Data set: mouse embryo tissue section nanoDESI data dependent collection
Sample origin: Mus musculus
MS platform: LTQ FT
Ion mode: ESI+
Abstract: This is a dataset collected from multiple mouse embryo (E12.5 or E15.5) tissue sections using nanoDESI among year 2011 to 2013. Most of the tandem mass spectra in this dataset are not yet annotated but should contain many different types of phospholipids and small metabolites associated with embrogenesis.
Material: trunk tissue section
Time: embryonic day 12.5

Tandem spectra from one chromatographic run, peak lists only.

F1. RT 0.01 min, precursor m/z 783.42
599.651 | 26
600.646 | 10
722.780 | 5
723.609 | 100
724.484 | 21

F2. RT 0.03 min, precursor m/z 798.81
738.661 | 18
739.499 | 100
740.469 | 28

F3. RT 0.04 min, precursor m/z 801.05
496.211 | 4
544.328 | 8
545.322 | 4
617.379 | 8
739.756 | 14
740.495 | 59
741.439 | 100
742.452 | 41
757.455 | 12
758.412 | 7

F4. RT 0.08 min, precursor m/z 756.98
551.651 | 5
572.828 | 7
573.624 | 20
696.820 | 34
697.533 | 100
698.498 | 13

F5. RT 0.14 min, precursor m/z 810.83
625.776 | 4
626.628 | 24
749.810 | 20
750.481 | 100
751.455 | 18
767.524 | 8

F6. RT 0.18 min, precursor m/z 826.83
643.414 | 5
757.570 | 22
758.724 | 6
766.460 | 58
767.437 | 100
768.439 | 17

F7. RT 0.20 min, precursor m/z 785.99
601.579 | 16
724.813 | 13
725.503 | 100
726.465 | 4
741.451 | 6

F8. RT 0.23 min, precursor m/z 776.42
496.714 | 4
590.038 | 4
593.847 | 4
634.973 | 4
651.625 | 20
652.602 | 42
653.473 | 6
715.512 | 10
716.471 | 100
717.468 | 14
718.475 | 5
732.457 | 19
733.575 | 13

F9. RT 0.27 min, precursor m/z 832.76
648.685 | 8
649.570 | 29
650.627 | 13
756.592 | 14
757.577 | 19
758.550 | 5
771.657 | 6
772.695 | 45
773.546 | 100
774.496 | 47

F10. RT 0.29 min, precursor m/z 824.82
641.304 | 6
755.725 | 17
756.555 | 53
757.663 | 12
764.760 | 30
765.554 | 100
766.612 | 33

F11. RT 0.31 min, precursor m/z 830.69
525.377 | 4
544.250 | 7
545.307 | 11
546.372 | 7
646.560 | 12
647.627 | 37
754.552 | 6
755.727 | 19
756.574 | 51
769.665 | 12
770.662 | 76
771.548 | 100
772.495 | 64
786.411 | 9
787.449 | 8

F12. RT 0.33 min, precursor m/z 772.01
711.506 | 54
712.740 | 32
713.446 | 100
